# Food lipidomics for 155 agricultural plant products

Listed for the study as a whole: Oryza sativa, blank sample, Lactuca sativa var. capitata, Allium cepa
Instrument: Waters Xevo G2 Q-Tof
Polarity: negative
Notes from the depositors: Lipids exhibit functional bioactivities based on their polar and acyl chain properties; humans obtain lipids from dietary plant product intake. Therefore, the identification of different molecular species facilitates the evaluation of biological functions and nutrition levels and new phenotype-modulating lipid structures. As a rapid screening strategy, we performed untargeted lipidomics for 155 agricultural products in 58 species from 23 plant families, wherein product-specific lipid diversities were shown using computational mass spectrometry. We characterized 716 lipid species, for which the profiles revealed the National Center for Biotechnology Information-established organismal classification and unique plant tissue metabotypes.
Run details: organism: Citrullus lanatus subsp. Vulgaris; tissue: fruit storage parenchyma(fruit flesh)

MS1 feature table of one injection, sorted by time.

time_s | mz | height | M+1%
399 | 916.6961 | 1.5e2 | -
399 | 124.0533 | 2.2e2 | -
399 | 983.7687 | 1.7e2 | -
399 | 910.6855 | 5.3e2 | -
399 | 904.6897 | 5.0e2 | -
399 | 671.4574 | 3.4e2 | 52
400 | 879.6616 | 2.7e2 | -
400 | 880.6630 | 2.8e2 | -
400 | 878.6669 | 2.2e2 | -
400 | 255.8216 | 1.6e2 | -
400 | 1444.9405 | 1.6e2 | -
400 | 187.9424 | 1.6e2 | -
400 | 199.8035 | 4.5e2 | -
400 | 962.6124 | 2.4e2 | -
400 | 123.0553 | 1.7e2 | -
400 | 299.2035 | 4.4e2 | -
400 | 324.7112 | 1.7e2 | -
401 | 322.7136 | 3.8e2 | -
401 | 243.9009 | 2.2e2 | -
401 | 917.7098 | 1.8e2 | -
401 | 885.6377 | 1.8e2 | -
401 | 148.0535 | 2.4e2 | -
401 | 941.6582 | 1.6e2 | -
401 | 854.6569 | 2.7e2 | -
401 | 257.8169 | 2.2e2 | -
401 | 695.4598 | 1.8e2 | -
402 | 1075.7507 | 3.0e2 | -
402 | 1009.7682 | 3.3e2 | -
402 | 911.6771 | 2.4e2 | -
402 | 693.4368 | 2.7e2 | -
402 | 146.9655 | 2.4e2 | -
403 | 182.8368 | 3.7e2 | -
403 | 299.1997 | 3.5e2 | -
403 | 913.7141 | 2.4e2 | -
403 | 1085.7811 | 2.4e2 | -
403 | 146.8796 | 3.7e2 | -
403 | 106.0423 | 2.9e2 | -
403 | 430.6181 | 2.0e2 | -
403 | 146.9672 | 3.7e2 | -
403 | 134.0347 | 2.9e2 | -
404 | 257.8117 | 2.0e2 | -
404 | 121.0351 | 1.6e2 | -
404 | 199.8027 | 4.0e2 | -
404 | 669.4463 | 2.4e2 | -
405 | 219.8473 | 4.3e2 | -
405 | 221.8467 | 2.7e2 | -
405 | 1034.8006 | 2.1e2 | -
405 | 844.6606 | 2.1e2 | -
405 | 889.7109 | 2.0e2 | -
405 | 1444.9249 | 2.1e2 | -
405 | 142.8834 | 3.2e2 | -
405 | 124.0495 | 1.9e2 | -
406 | 146.9645 | 2.6e2 | -
406 | 255.8250 | 3.9e2 | -
406 | 1034.7846 | 3.1e2 | -
406 | 695.4629 | 4.9e2 | -
406 | 146.9706 | 2.9e2 | -
406 | 257.8213 | 2.4e2 | -
406 | 911.6813 | 3.5e2 | -
406 | 221.8415 | 2.0e2 | -
406 | 123.0197 | 1.7e2 | -
407 | 843.6525 | 2.5e2 | -
407 | 695.4789 | 2.1e2 | -
407 | 868.6664 | 2.4e2 | -
407 | 195.8110 | 5.2e2 | -
407 | 146.9625 | 2.2e2 | -
407 | 842.6484 | 2.0e2 | -
407 | 187.9418 | 1.9e2 | -
407 | 139.0048 | 1.5e2 | -
408 | 125.0337 | 1.6e2 | -
408 | 219.8479 | 3.9e2 | -
408 | 243.8996 | 2.4e2 | -
408 | 942.6585 | 2.1e2 | -
409 | 158.9724 | 3.7e2 | -
409 | 1034.8023 | 3.6e2 | -
409 | 299.1964 | 3.6e2 | -
409 | 221.8393 | 3.3e2 | -
409 | 669.4597 | 2.4e2 | 40
409 | 134.0357 | 1.6e2 | -
409 | 670.4462 | 3.7e2 | -
409 | 158.9770 | 2.7e2 | -
409 | 693.4504 | 2.5e2 | -
409 | 146.8803 | 2.2e2 | -
409 | 1096.7739 | 1.8e2 | -
410 | 159.9777 | 1.6e2 | -
410 | 956.6068 | 3.3e2 | -
410 | 107.0252 | 2.7e2 | -
410 | 142.8820 | 2.6e2 | -
410 | 261.8925 | 2.1e2 | -
410 | 695.4601 | 2.6e2 | -
410 | 169.8753 | 1.5e2 | -
410 | 137.0291 | 1.6e2 | -
411 | 137.0147 | 5.1e2 | -
411 | 920.6695 | 2.8e2 | -
411 | 136.0515 | 2.8e2 | -
411 | 915.6348 | 2.2e2 | -
411 | 122.0383 | 1.6e2 | -
411 | 134.0378 | 1.5e2 | -
411 | 954.6419 | 5.4e2 | 42
411 | 925.7060 | 4.7e2 | -
